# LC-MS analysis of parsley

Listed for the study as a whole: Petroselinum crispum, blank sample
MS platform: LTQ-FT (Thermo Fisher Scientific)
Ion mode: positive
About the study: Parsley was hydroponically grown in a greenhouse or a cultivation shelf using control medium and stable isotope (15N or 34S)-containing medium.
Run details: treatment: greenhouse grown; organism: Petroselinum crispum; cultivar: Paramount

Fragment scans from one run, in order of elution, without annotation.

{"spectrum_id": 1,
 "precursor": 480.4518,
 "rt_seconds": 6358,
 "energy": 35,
 "Mz": [249.3076, 271.3331, 286.2030, 317.7678, 318.9832, 321.1356, 346.0721, 350.7956, 363.9428, 373.7361, 376.0569, 382.0941, 389.8882, 390.9154, 406.0819, 407.0649, 408.7982, 419.8195, 420.8434, 425.4033, 426.1706, 428.9520, 434.7589, 435.8585, 436.7312, 451.0234, 452.7833, 453.4930, 458.7390, 460.0072, 461.7346, 462.8987, 465.0988, 465.8023, 467.4499, 471.2469],
 "h": [115, 73, 104, 164, 106, 110, 129, 124, 146, 88, 257, 96, 999, 267, 101, 68, 203, 134, 173, 57, 208, 463, 453, 756, 94, 213, 260, 97, 146, 57, 348, 325, 317, 134, 288, 312]}

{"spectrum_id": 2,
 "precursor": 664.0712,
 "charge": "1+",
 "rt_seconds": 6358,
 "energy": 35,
 "Mz": [271.0863, 295.7217, 425.8107, 426.4616, 438.1945, 450.1694, 485.9766, 504.3262, 532.0591, 551.1288, 569.5754, 577.8072, 579.4664, 587.8663, 588.9682, 606.1207, 607.1431, 609.3682, 611.2441, 617.9348, 618.9147, 619.5850, 623.1403, 635.1407, 638.8959, 641.1437, 642.1232, 646.2935, 652.6600, 655.5819],
 "h": [21, 28, 159, 28, 32, 26, 779, 63, 103, 67, 36, 36, 47, 999, 40, 32, 82, 36, 31, 64, 87, 59, 78, 165, 27, 23, 83, 75, 60, 114]}

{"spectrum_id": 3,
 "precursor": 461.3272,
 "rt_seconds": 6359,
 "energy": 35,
 "Mz": [176.9998, 191.0952, 193.0386, 207.0392, 209.1337, 225.0043, 330.1731, 355.0244, 400.9030, 402.8829, 404.3007, 413.2931, 415.7933, 417.8091, 418.8365, 419.7805, 423.8712, 425.4807, 431.4053, 440.8239, 442.7605, 443.7967, 446.0119, 447.5078, 451.7576, 453.0481],
 "h": [41, 124, 999, 792, 97, 202, 21, 39, 81, 142, 87, 63, 92, 125, 39, 161, 84, 49, 37, 71, 155, 180, 42, 230, 26, 76]}

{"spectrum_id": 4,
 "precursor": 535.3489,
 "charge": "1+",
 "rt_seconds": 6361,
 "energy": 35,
 "Mz": [249.0666, 265.1110, 266.9967, 281.1322, 283.1746, 298.8044, 434.9220, 460.7744, 496.8513, 501.7846, 505.9265, 507.3980, 508.4988, 519.3713, 528.1265],
 "h": [45, 60, 88, 484, 28, 48, 23, 21, 71, 46, 28, 25, 64, 999, 35]}

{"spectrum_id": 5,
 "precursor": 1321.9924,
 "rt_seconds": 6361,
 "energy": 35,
 "Mz": [646.0959, 666.9607, 877.9645, 880.0665, 937.9894, 966.0156, 977.9550, 979.0884, 989.9670, 991.1689, 1069.8929, 1071.1929, 1078.0557, 1079.0989, 1089.9556, 1090.9158, 1189.9453, 1191.0297],
 "h": [30, 25, 129, 33, 35, 24, 228, 43, 193, 48, 43, 50, 290, 81, 670, 67, 999, 205]}

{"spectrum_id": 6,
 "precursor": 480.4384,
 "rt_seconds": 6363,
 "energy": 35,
 "Mz": [271.9957, 318.8900, 376.9121, 389.7575, 420.7418, 435.1363, 435.8336, 437.1397, 437.9545, 450.0290, 456.3622, 457.5357, 463.0336, 464.7628, 466.0026, 471.0257],
 "h": [162, 177, 652, 365, 75, 902, 374, 306, 216, 158, 206, 999, 386, 123, 221, 877]}

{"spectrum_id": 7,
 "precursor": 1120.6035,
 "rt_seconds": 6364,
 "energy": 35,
 "Mz": [890.0984, 1103.2393],
 "h": [999, 680]}

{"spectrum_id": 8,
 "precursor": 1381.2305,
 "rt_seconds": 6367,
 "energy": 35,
 "Mz": [884.5265, 1294.9796, 1321.7189],
 "h": [354, 999, 482]}

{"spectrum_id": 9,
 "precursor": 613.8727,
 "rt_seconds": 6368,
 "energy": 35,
 "Mz": [485.8004, 487.9307, 523.7910, 525.3094, 532.2691, 554.2460, 567.7454, 573.0096, 582.6938, 595.8829, 604.2733],
 "h": [96, 369, 285, 424, 479, 535, 120, 999, 140, 524, 351]}

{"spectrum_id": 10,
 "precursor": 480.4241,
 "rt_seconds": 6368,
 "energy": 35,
 "Mz": [181.0568, 261.2687, 374.7320, 389.7693, 432.3732, 433.7151, 434.7384, 435.4428, 444.1303, 447.9019, 452.8106, 457.7034, 462.0488, 462.9723, 464.9428, 466.3336, 471.2641],
 "h": [346, 380, 157, 508, 378, 999, 760, 206, 869, 162, 289, 125, 466, 240, 174, 516, 509]}

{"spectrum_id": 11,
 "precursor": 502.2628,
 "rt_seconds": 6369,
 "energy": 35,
 "Mz": [196.0598, 277.1071, 340.2547, 396.3966, 408.7215, 427.4276, 431.0740, 441.4288, 456.1203, 472.1215, 473.4682, 474.3974, 476.6504, 479.1303, 484.5098, 493.7836, 494.6750],
 "h": [280, 190, 125, 323, 290, 353, 339, 469, 701, 999, 584, 198, 198, 516, 469, 312, 410]}

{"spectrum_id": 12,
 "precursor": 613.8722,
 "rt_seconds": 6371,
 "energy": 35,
 "Mz": [539.2618, 542.4819, 557.6169, 567.9579, 591.3166, 604.1642],
 "h": [947, 418, 999, 251, 965, 337]}

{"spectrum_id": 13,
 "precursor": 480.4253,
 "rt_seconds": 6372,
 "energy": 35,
 "Mz": [318.8561, 339.0322, 348.8754, 375.9460, 389.7397, 416.1010, 420.7849, 433.7231, 434.7241, 435.7545, 436.9478, 453.3922, 457.2387, 462.5571, 466.2116, 470.5162],
 "h": [227, 165, 149, 165, 439, 413, 85, 170, 198, 134, 133, 107, 264, 174, 999, 162]}

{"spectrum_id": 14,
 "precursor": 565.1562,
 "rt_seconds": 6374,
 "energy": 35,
 "Mz": [271.0723, 303.8199, 391.4492, 403.0870, 404.8967, 412.9199, 432.8013, 433.4068, 491.8879, 535.7347, 547.3810],
 "h": [999, 23, 24, 26, 45, 55, 336, 77, 51, 61, 34]}

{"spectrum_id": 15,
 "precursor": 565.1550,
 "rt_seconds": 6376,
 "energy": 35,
 "Mz": [270.8633, 451.9038, 475.1934, 546.4761],
 "h": [489, 430, 999, 196]}

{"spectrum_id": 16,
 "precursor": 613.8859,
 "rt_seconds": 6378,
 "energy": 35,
 "Mz": [468.7612, 522.7054, 523.6718, 526.1476, 534.9770, 539.1049, 539.8487, 549.9650, 565.9364, 567.4680, 568.9565, 573.0370, 578.1474, 595.3013, 596.6957, 598.8432],
 "h": [558, 326, 262, 142, 327, 161, 197, 161, 357, 999, 114, 552, 487, 417, 250, 239]}

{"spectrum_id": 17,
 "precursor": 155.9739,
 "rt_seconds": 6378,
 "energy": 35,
 "Mz": [111.9175, 127.9644, 137.8195],
 "h": [999, 33, 24]}

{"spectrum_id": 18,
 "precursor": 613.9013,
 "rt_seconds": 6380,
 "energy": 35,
 "Mz": [336.9105, 523.5954, 541.6962, 549.9130, 555.1794, 567.3732, 573.0716, 581.1111, 591.8994, 596.0673, 600.0779, 605.8561],
 "h": [207, 408, 337, 150, 462, 107, 236, 999, 198, 538, 112, 361]}

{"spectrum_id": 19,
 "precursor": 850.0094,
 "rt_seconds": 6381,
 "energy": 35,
 "Mz": [703.8101, 720.4254, 769.3948, 804.4514, 826.2949, 829.4713, 830.2022, 832.5919, 834.7554],
 "h": [506, 499, 999, 606, 952, 813, 652, 176, 338]}

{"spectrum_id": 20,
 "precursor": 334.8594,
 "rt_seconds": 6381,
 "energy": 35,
 "Mz": [241.0548, 245.1743, 246.7697, 260.8664, 272.0803, 272.8905, 277.1260, 290.8076, 293.2994, 294.8061, 299.1732, 306.8254, 310.0588, 317.0367],
 "h": [181, 160, 209, 175, 237, 175, 461, 282, 282, 117, 193, 832, 240, 999]}

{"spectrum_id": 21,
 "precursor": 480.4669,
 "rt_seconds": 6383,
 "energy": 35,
 "Mz": [318.8715, 328.0872, 346.1766, 375.6945, 389.9318, 390.9779, 405.8484, 423.5146, 433.1119, 433.7164, 434.7799, 437.1920, 438.7555, 445.6741, 457.2043, 462.8295, 465.0185, 467.4401, 471.5442],
 "h": [498, 161, 307, 323, 841, 664, 868, 177, 466, 435, 176, 363, 207, 851, 368, 673, 161, 548, 999]}

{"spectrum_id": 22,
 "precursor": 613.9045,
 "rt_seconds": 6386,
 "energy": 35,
 "Mz": [363.9279, 453.5059, 465.5106, 497.3963, 522.7520, 525.2087, 528.0553, 542.6276, 566.6068, 568.5055, 570.4395, 573.4167, 582.0085, 590.9164, 595.2119, 598.6288, 604.7371],
 "h": [125, 142, 96, 111, 243, 999, 97, 187, 403, 535, 156, 362, 197, 752, 142, 142, 152]}

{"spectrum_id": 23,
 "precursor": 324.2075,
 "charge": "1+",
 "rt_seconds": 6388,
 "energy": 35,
 "Mz": [212.1127, 268.1899, 305.8801],
 "h": [34, 999, 25]}

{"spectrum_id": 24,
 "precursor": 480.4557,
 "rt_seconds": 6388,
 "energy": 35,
 "Mz": [318.8892, 348.1253, 353.3633, 389.7093, 390.9407, 392.3426, 407.7661, 420.8637, 421.8730, 432.0906, 434.8963, 435.8849, 436.9175, 439.2246, 450.9891, 457.2973, 461.6728, 464.8763, 465.8583, 470.8605],
 "h": [167, 198, 97, 652, 261, 164, 194, 999, 177, 255, 549, 448, 114, 64, 459, 202, 156, 156, 269, 181]}

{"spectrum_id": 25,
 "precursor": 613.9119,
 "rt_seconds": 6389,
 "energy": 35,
 "Mz": [523.5450, 541.3607, 554.4216, 560.3484, 567.7836, 572.7379, 592.0422, 595.9209],
 "h": [999, 669, 350, 507, 252, 506, 480, 680]}

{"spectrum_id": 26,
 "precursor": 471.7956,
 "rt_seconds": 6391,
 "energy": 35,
 "Mz": [369.4371, 394.9941, 457.1525, 463.2306],
 "h": [257, 999, 239, 579]}

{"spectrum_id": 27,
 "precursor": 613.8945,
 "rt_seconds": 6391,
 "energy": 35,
 "Mz": [481.9342, 541.3798, 570.7513],
 "h": [494, 999, 909]}

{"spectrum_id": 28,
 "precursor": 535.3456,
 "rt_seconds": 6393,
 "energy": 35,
 "Mz": [267.0821, 281.0241, 433.2092, 460.7493, 473.9598, 476.8887, 478.0519, 489.6998, 504.7504, 507.4225, 514.1190, 519.3373, 520.7436, 525.8727],
 "h": [72, 392, 41, 23, 62, 58, 96, 41, 63, 39, 58, 999, 23, 31]}

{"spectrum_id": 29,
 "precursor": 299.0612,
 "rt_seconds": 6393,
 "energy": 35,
 "Mz": [231.8764, 236.8488, 253.1897, 279.9957, 280.9931],
 "h": [389, 353, 649, 466, 999]}

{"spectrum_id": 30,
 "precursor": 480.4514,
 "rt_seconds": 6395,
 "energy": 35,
 "Mz": [246.0151, 316.9587, 389.6521, 390.8468, 393.8877, 395.0732, 404.2695, 408.4236, 419.9269, 420.9409, 432.1024, 435.7647, 436.5188, 440.5085, 452.1508, 462.3928, 463.0402, 465.8984, 471.8673],
 "h": [84, 146, 999, 450, 99, 67, 68, 114, 73, 92, 41, 186, 81, 157, 173, 62, 173, 100, 227]}

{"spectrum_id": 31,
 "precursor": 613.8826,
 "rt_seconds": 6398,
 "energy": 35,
 "Mz": [448.9998, 454.5074, 480.8005, 523.9935, 552.6695, 567.0473, 568.1132, 570.6672, 573.2115, 577.6230, 578.4810, 585.6769, 595.9868, 598.0120, 598.9924],
 "h": [122, 101, 101, 669, 153, 139, 399, 133, 191, 276, 260, 442, 134, 999, 257]}

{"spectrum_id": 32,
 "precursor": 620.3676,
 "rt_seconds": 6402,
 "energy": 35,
 "Mz": [263.2214, 575.6721],
 "h": [426, 999]}

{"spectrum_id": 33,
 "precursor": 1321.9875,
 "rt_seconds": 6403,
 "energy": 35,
 "Mz": [866.0026, 877.9988, 966.9935, 978.0271, 989.9342, 991.2064, 1090.0061, 1090.7256, 1189.8701, 1191.2694, 1231.0405],
 "h": [161, 397, 132, 219, 450, 268, 999, 136, 642, 172, 114]}

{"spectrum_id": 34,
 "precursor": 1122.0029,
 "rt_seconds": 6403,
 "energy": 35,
 "Mz": [644.3111, 654.3459, 666.0689, 758.0316, 766.0955, 778.0651, 790.2384, 798.3317, 857.7516, 869.8196, 878.0549, 878.8821, 889.9277, 907.5991, 969.9020, 990.0305, 991.1400, 1007.9733],
 "h": [22, 81, 107, 76, 47, 223, 81, 38, 34, 50, 258, 41, 370, 26, 86, 999, 250, 55]}

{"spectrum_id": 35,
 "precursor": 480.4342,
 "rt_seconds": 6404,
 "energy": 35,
 "Mz": [318.8590, 333.1386, 364.0052, 376.0374, 389.8376, 390.8598, 406.1444, 417.6587, 418.7227, 420.8922, 421.8890, 427.6517, 429.2559, 434.7014, 435.7909, 436.7033, 438.0487, 438.7846, 442.0558, 445.3584, 448.4345, 450.6737, 451.6740, 452.4455, 457.2205, 457.9827, 460.7288, 461.4512, 462.9013, 464.7597, 466.5410, 468.1898, 470.6784, 472.0952, 473.1600, 477.8121],
 "h": [224, 77, 44, 74, 999, 295, 67, 36, 40, 225, 56, 105, 36, 682, 622, 45, 44, 47, 85, 37, 52, 191, 144, 84, 229, 85, 82, 55, 118, 353, 49, 72, 123, 62, 46, 68]}

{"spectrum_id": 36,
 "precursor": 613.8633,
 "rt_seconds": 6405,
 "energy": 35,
 "Mz": [270.9061, 283.2526, 334.1015, 424.7785, 430.2260, 498.5392, 511.9085, 522.4495, 523.7282, 524.7084, 542.6063, 548.5097, 558.7238, 564.1630, 569.0812, 570.4415, 571.2116, 572.8776, 576.0948, 577.5609, 583.3068, 585.2672, 588.7814, 589.5103, 590.3951, 591.2081, 592.1218, 592.8238, 593.8120, 596.1767, 598.3927, 600.0289, 601.8458, 605.2247, 606.8651, 609.6047],
 "h": [155, 211, 110, 135, 139, 223, 272, 201, 999, 224, 151, 158, 301, 222, 436, 385, 342, 185, 129, 260, 649, 364, 126, 460, 465, 639, 378, 623, 320, 585, 351, 373, 484, 374, 183, 301]}
